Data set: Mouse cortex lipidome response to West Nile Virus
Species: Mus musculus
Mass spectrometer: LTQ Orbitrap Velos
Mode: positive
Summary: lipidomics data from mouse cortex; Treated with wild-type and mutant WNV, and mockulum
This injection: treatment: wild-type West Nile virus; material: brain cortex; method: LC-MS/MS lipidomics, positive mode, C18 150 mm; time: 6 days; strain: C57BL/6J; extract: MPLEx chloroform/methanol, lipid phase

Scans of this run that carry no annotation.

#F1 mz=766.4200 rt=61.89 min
strong (>30%): 264.2680
medium (5-30%): 164.0075 184.0728 252.2686 282.2791 339.2886 625.5189 668.4755

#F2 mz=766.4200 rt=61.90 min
strong (>30%): 586.5477 619.7129 620.6195 625.6792 641.5270 668.4531 723.5947 748.5563
medium (5-30%): 295.3338 503.6619 604.6969 642.7468 669.2782 693.6575

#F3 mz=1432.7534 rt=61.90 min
strong (>30%): 664.6044 705.5132 781.4622 797.6914 798.4819 806.6323 810.6150 1047.6892 1291.9633 1415.0569
medium (5-30%): 824.6078 1092.9036 1372.0752 1403.9669

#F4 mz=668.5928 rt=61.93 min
strong (>30%): 668.6763

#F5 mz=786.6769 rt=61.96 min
strong (>30%): 624.7074
medium (5-30%): 184.0427 503.4674 710.8357 727.6857 743.5049 768.8798
weak (<5%): 645.6771

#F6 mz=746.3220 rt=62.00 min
strong (>30%): 184.0831 604.6812 605.7520 647.5483 703.5859 727.6694 728.5881
medium (5-30%): 378.3534 379.2199 392.3391 515.3073 648.5924 685.6407 701.5760

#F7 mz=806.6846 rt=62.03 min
strong (>30%): 264.2490 626.6378 644.6295
medium (5-30%): 278.2416 628.6423

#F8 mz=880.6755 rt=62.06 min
strong (>30%): 793.5105
medium (5-30%): 184.0101 821.6379 837.7383 862.4684

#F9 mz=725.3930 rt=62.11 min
strong (>30%): 351.3488 708.2909
medium (5-30%): 333.3094 339.9815

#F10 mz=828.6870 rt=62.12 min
strong (>30%): 828.6979
medium (5-30%): 184.0053 666.7258 769.4966 785.7020 810.8126
weak (<5%): 323.2957 561.1708 575.4120 576.6324 617.7429 683.5872 687.5061 812.0304

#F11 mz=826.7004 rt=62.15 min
strong (>30%): 183.9809 685.6017 767.6115 808.7163
medium (5-30%): 642.6859 645.7206 646.6716 663.8936 664.7646 687.8835 766.8510 768.5636 783.6772 809.5765

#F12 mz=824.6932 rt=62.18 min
strong (>30%): 644.7031 765.6078 806.7374
medium (5-30%): 485.5131 662.7350 683.6296 708.7102
weak (<5%): 632.7312 643.9059

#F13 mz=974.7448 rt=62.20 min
strong (>30%): 956.7471
medium (5-30%): 632.6627 650.6530 957.6798

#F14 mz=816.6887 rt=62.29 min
strong (>30%): 184.0672
medium (5-30%): 185.1345 479.7614 552.3195 560.6252 654.7024 675.6735 683.8896 758.7831 798.8000
weak (<5%): 693.3685 752.4781

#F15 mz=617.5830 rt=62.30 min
strong (>30%): 307.2256 599.5641
medium (5-30%): 279.3019 287.2353 289.2521 293.2325 305.1816 327.3500 333.2696 581.5334
weak (<5%): 264.2653 265.3184

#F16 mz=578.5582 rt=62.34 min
strong (>30%): 439.2765 506.5754
medium (5-30%): 151.1807 191.1320 221.0190 283.0892 312.3795 470.5223 477.3470 498.5861 523.3322 549.5162 560.8259 561.9329

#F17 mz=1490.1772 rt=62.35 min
strong (>30%): 369.4551 758.6962 839.8350 864.3961 867.2491 869.3785 983.9027 1008.9233 1179.7487 1431.8345 1448.1085 1473.1189
medium (5-30%): 1103.2080 1433.4989

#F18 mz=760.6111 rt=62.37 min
strong (>30%): 183.9981 391.2824 392.2880 393.2955 394.2951 619.6300 742.7067
medium (5-30%): 367.3110 368.3213 369.3262 370.3467 371.3310 390.2671 421.3225

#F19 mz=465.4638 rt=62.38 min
strong (>30%): 411.3896
medium (5-30%): 391.3982
weak (<5%): 373.4572 412.0155

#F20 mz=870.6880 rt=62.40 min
strong (>30%): 183.9898
medium (5-30%): 606.5240 822.2738
weak (<5%): 827.5980 854.1891

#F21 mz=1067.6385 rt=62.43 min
strong (>30%): 843.3903 899.4520 955.5154
medium (5-30%): 184.0703 417.2914 787.3304 1011.5767

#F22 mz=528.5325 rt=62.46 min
strong (>30%): 137.1061 233.2403 247.1811 252.1465 359.3170 385.2859 454.2447 511.6046
medium (5-30%): 218.0459 314.9280 362.2090 496.3752

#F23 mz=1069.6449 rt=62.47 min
strong (>30%): 844.3938 845.3967 900.4596 901.4600 957.5228
medium (5-30%): 788.3333 789.3314 843.3799 956.5239 1013.5866
weak (<5%): 697.2316 967.8383

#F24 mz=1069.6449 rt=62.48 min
strong (>30%): 1013.5713
medium (5-30%): 957.5292 1012.6223
weak (<5%): 956.5406

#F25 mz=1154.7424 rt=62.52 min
strong (>30%): 1096.8652
medium (5-30%): 447.4652 490.4380 520.1929 527.5071 528.3766 531.3257 603.6318 971.6277 1040.6868 1067.7980 1096.1195
weak (<5%): 550.5157 1085.3950

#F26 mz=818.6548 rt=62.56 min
strong (>30%): 183.9554
medium (5-30%): 184.9858 496.3793 633.5684 656.5337 657.9744 800.7610
weak (<5%): 476.3423

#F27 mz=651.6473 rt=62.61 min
strong (>30%): 341.2423 634.5398
medium (5-30%): 197.0613 237.1546 253.1348 293.1423 312.2941 342.3833 349.3001 461.3412 594.4606 596.7874 622.7701 636.1960

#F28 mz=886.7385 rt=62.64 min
strong (>30%): 264.2680 630.6171
medium (5-30%): 93.9344 169.9636 184.0724 252.2674 270.0833 282.2763 315.2444 384.3781 494.4285 648.6207 793.7197 803.7471

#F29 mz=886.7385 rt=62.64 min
strong (>30%): 850.7499 851.7839
medium (5-30%): 810.9762 824.9932

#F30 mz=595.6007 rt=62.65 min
strong (>30%): 310.3090 311.3130
medium (5-30%): 309.3261 312.3166 327.3364 328.3398 329.3426

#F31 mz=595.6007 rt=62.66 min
strong (>30%): 309.3420 310.3438
medium (5-30%): 311.3252 312.2260 327.3161 328.3404 576.6205
weak (<5%): 337.3812

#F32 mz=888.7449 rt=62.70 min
strong (>30%): 264.2678 265.2709 632.6238
medium (5-30%): 184.0734 224.1173 252.2658 253.2710 266.2736 280.0641 283.2841 592.1927 620.6389 631.6185 650.6293

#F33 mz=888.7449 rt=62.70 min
strong (>30%): 811.7415 812.7756 852.7760
medium (5-30%): 209.0156 406.4888 517.7009 648.4823 704.6444 707.2836 738.2301 816.0341 830.7181 851.7889 871.8638

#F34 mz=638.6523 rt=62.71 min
strong (>30%): 582.8165 610.4637
medium (5-30%): 580.4781

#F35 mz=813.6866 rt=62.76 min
strong (>30%): 631.6753 632.6782 633.6339 651.6270
medium (5-30%): 621.6869 634.6638 635.6801 649.6763 650.6566

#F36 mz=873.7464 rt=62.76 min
strong (>30%): 184.0728 185.0765
medium (5-30%): 186.0773 187.0805

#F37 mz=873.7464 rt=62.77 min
strong (>30%): 506.4028 617.6362 712.6439 773.6515 826.5552 856.8661
medium (5-30%): 534.2092 636.5947 689.7200 772.4523 786.8125 794.7410 815.7828 857.8965

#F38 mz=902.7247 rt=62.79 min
strong (>30%): 787.7766 821.4027 844.7642 846.4968 884.8832 885.8583
medium (5-30%): 561.5054 634.8077 715.5583 811.8457 825.5662 845.4794 866.8138 887.1787

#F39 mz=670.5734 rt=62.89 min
strong (>30%): 95.0854 97.1010 105.0687 117.9255 136.1158 210.9963 323.6908 353.0353 463.5646 468.9976 536.5521 551.4864 631.5936 653.6255

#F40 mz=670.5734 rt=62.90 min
strong (>30%): 653.6119 654.6548
medium (5-30%): 191.1855 333.2778 385.1949 386.3523 502.4573 523.3633 545.4161 551.5892 573.5757 585.2925 613.0120 626.6337

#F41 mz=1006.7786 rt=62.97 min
strong (>30%): 1006.7683
medium (5-30%): 272.2052 372.1861 398.3598 609.3077 723.1077 724.7106 844.6434 891.7422 926.9561 947.4257 988.5084 989.5942 998.7264

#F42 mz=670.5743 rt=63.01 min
strong (>30%): 323.7413 425.1664
medium (5-30%): 126.9829 310.7704 386.2716 495.0286 540.6142 608.0263 660.3192

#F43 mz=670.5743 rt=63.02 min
strong (>30%): 670.5761
medium (5-30%): 385.2875 607.6322 625.5737 652.6989 653.6266
weak (<5%): 268.3365 329.3571 330.1985 341.1988 386.2372 606.6871 634.7178 652.0696

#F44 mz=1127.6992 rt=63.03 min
strong (>30%): 476.5431 505.4796 843.6913 1109.7690
medium (5-30%): 477.5264 501.4018 520.0562 651.5474 743.6278 860.7982 871.9213 904.0391 1069.1227 1085.0386

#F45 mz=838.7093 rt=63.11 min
strong (>30%): 653.7007 658.7247 779.5286 838.7177
medium (5-30%): 184.0009 207.9914 646.7872 656.6875 657.6501 675.7267 676.6182 740.6936 780.3921 820.8406

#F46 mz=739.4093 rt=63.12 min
strong (>30%): 343.2932 361.3082 366.4208 566.8715 576.5465 577.6293 640.5349 696.2769 721.7321 722.6102
medium (5-30%): 265.1014 414.1157 558.5200 682.6631

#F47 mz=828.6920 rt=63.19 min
strong (>30%): 414.3748 516.5005 687.8010 792.6702
medium (5-30%): 291.2188 480.4542 502.8352 562.4791 576.6500 592.4064 785.0475 785.6702 809.7632 813.4211

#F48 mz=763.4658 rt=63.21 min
strong (>30%): 184.0063 389.3879 407.3831
medium (5-30%): 321.9636 745.6097 746.4191
weak (<5%): 184.9986 407.9842

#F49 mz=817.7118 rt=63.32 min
strong (>30%): 183.9756
medium (5-30%): 799.7097

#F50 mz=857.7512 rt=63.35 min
strong (>30%): 857.7595
medium (5-30%): 451.4385 466.3337 467.9848 695.5870 839.8457
weak (<5%): 489.5215 507.4812 512.2159 589.5840 677.6875 741.7031 797.5466 818.0294

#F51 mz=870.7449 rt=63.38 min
strong (>30%): 794.7130 812.6592
medium (5-30%): 183.9934 632.6853 650.6160

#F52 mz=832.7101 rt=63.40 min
strong (>30%): 184.0490 670.6823
medium (5-30%): 475.4833 492.4240 493.4521 633.7918 668.7766 669.7870 691.7487 751.4119 773.3584 789.6766 801.5629 814.4543

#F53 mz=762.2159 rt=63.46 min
strong (>30%): 183.9924
medium (5-30%): 185.0273 280.9770 282.0384 283.0334 284.0347 431.1406 432.0653 433.0865 505.0812 506.2299 507.0859 620.7058
weak (<5%): 743.7144

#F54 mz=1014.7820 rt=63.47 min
strong (>30%): 733.6039 995.8285 996.8687 1014.7892
medium (5-30%): 282.1914 386.2566 403.3101 404.1538 783.8011 852.6503 873.9404 969.2692 983.6036 997.6395

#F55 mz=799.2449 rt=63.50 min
strong (>30%): 265.2044 266.2285 616.7140 617.6689 618.6849 634.6486 636.7023
medium (5-30%): 267.3045 615.7283 619.7792 620.7736 633.7657 635.7209 740.6671

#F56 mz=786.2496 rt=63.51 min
strong (>30%): 389.8622 419.6605 521.6027 604.7183 605.5687 645.6744 657.7225 697.7296 724.0211 743.4839 767.7500
medium (5-30%): 290.0609 730.1239 751.1226

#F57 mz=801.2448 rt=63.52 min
strong (>30%): 741.7584
medium (5-30%): 367.4080 431.3857 617.9934 618.7478 638.5511 757.7126 769.7130 782.7173

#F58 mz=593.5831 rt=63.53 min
strong (>30%): 281.3115 309.3593 310.3279 327.2835
medium (5-30%): 155.0747 169.1166 263.1839 285.2937 353.4350 521.4271 537.3191 565.6985 575.7054 576.5916

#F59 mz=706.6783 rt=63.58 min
strong (>30%): 184.0729
medium (5-30%): 264.2682 327.0773
weak (<5%): 328.0791

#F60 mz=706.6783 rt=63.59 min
strong (>30%): 183.9869 580.4591 630.7147 648.6677
medium (5-30%): 565.6935 579.2446 581.4099 609.0090 619.5758 634.4968 647.6019 661.6223 688.4240 689.4790

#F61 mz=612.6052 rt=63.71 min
strong (>30%): 264.2233
weak (<5%): 366.3791

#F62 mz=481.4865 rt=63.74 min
strong (>30%): 426.4187 427.4180
medium (5-30%): 406.4362 407.4644 425.4819

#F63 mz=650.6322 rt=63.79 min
strong (>30%): 341.2888 384.3903 632.6914
medium (5-30%): 169.1351 171.1210 195.1747 201.1522 225.1515 237.1322 267.2180 284.3508 349.2544 367.3113 369.4019

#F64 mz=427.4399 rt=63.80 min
strong (>30%): 182.1011 195.1589 258.2758 259.2302 271.3049 273.2910 287.3093 301.3256 314.2779 315.3165 355.2721 357.1674 371.4141 409.4733

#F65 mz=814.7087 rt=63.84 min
strong (>30%): 184.0728 634.6472 673.5137
medium (5-30%): 112.9011 120.9662 164.0077 165.8309 181.9822 185.0763 207.9973 284.2954 285.2035 345.6938 670.1263

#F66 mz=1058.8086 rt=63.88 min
strong (>30%): 1058.8221
medium (5-30%): 403.3893 405.3748 430.3444 431.2484 432.2738 614.7671 651.5488 749.4077 775.6420 776.6401 777.6942 1022.7705 1040.8846

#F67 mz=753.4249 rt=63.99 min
strong (>30%): 361.3633 379.3406 736.2539
medium (5-30%): 339.9833

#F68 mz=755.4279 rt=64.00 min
strong (>30%): 361.3869 379.4071 380.4199 381.4362 737.6598 738.5518
medium (5-30%): 341.0856 342.0273 363.3456 684.5123 695.3562 696.6101 697.6787 736.7804

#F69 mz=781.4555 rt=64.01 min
strong (>30%): 763.8116
medium (5-30%): 293.3247 567.6230 612.6587 657.8784 683.8513 721.3135 725.8889 738.6428 762.8057 764.6567
weak (<5%): 265.1627

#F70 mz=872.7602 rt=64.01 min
strong (>30%): 184.0728
medium (5-30%): 185.0765 634.6466
weak (<5%): 186.0770

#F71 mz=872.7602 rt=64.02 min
strong (>30%): 598.4377 836.6814 872.7590
medium (5-30%): 184.0214 275.0166 466.4759 508.2844 529.0318 589.2750 829.6354 837.8170 838.7142 854.8212
weak (<5%): 423.5211

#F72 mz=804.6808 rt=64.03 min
strong (>30%): 184.0168
medium (5-30%): 385.2698 464.2924 630.5076 663.6083 745.5691 778.0027 786.7690 787.7042
weak (<5%): 566.4848 795.7532

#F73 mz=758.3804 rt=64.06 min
strong (>30%): 184.0729 367.3199 758.3810
medium (5-30%): 339.2879 369.3349 392.2923
weak (<5%): 95.0854 294.3151

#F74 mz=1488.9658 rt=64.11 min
strong (>30%): 836.5635 854.5447 857.4102 874.5094 898.5547 911.7584 923.4106 999.1249 1023.9358 1191.9719 1348.1558 1366.3091 1445.0638 1471.0800

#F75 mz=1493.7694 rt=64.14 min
strong (>30%): 871.4849 897.5183
medium (5-30%): 597.5009 623.5555 895.4780
weak (<5%): 847.6833 921.5165

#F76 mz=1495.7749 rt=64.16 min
strong (>30%): 871.5220 872.4905 897.4723 898.5000
medium (5-30%): 597.5175 598.5493 623.5698 624.5331 625.5276 873.5474 880.4702 899.4701
weak (<5%): 879.5081 922.5370

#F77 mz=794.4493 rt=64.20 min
strong (>30%): 264.2249 614.6071
medium (5-30%): 602.7493 632.7447

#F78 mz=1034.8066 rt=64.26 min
strong (>30%): 310.2797 616.7468
medium (5-30%): 399.1646 400.1954 627.6172 653.6588 654.6134 723.9210 724.7330 725.5950 726.5162 953.3346 1016.0382 1017.0884

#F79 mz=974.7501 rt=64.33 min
strong (>30%): 421.4995 556.7352 645.4717 901.9718 917.4520 918.6294 956.1105 956.8765 962.2249
medium (5-30%): 634.5725 782.7123 925.8759 932.0614 957.6117

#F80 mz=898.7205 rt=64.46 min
strong (>30%): 183.9797
medium (5-30%): 634.5229 839.8033 879.8885 881.0010

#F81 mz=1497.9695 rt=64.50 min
strong (>30%): 623.6914 624.7103 873.5627 874.5526 875.5112 897.6395 898.6107 899.5317 900.4794 1480.9780
medium (5-30%): 599.5555 600.5253 876.6206 1439.1084

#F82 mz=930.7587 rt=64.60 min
strong (>30%): 871.5690 912.0050 913.2455
medium (5-30%): 340.0131 507.4472 545.4943 562.5422 616.6700 627.6233 701.7107 852.8132 853.9614 867.9672 870.6788

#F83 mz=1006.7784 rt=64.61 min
strong (>30%): 627.5936
medium (5-30%): 341.2065 402.2410 445.3184 599.5777 823.7770 987.9089 989.0382
weak (<5%): 380.2766 428.1218 908.9204

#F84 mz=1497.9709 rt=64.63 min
strong (>30%): 599.7069 600.5034 624.5312 871.5437 872.4366 873.4285 874.4829 875.4585 897.4723 898.5553 899.5448 900.5404
medium (5-30%): 626.6022 901.5121

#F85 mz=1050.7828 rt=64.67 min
strong (>30%): 526.3737 764.6169
medium (5-30%): 428.2408 446.2475 544.3068 604.6216 622.6257 631.7510 725.4825 746.5597 766.2648 867.5695 990.9402 1032.8829

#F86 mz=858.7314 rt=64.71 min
strong (>30%): 184.0413 673.7122 771.5027 828.7443
medium (5-30%): 355.0595 370.9498 422.7008 501.6118 605.7087 760.3060 803.7589 812.8019 840.9003 850.0363

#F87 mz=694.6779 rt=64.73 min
strong (>30%): 621.5952 636.6106 676.6017 677.6331
medium (5-30%): 297.3422 385.3140 412.3854 438.4596 579.5970 597.5677 618.7123 649.5093 659.6195 678.2657

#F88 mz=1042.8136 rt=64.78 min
strong (>30%): 415.2841 733.4731 760.7544 761.4827 814.6869 999.7501 1024.9730
medium (5-30%): 409.2122 456.3432 578.7408 635.6730 735.2554 901.7612 984.9734

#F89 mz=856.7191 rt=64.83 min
strong (>30%): 184.0447 673.5865 769.6321 797.5229 838.7400
medium (5-30%): 479.3808 567.1049 622.2720 733.3015 758.5233 782.7770 795.5306 840.1132 847.6545

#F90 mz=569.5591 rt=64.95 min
strong (>30%): 371.2584 442.3365 458.1306 482.5074 491.5838 511.6072 515.2099 540.7039 551.2761 552.7416
medium (5-30%): 291.0622 415.2829 457.5270 550.3935

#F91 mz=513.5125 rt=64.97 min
strong (>30%): 513.5172
medium (5-30%): 457.1315 495.4767
weak (<5%): 301.0506 494.8164
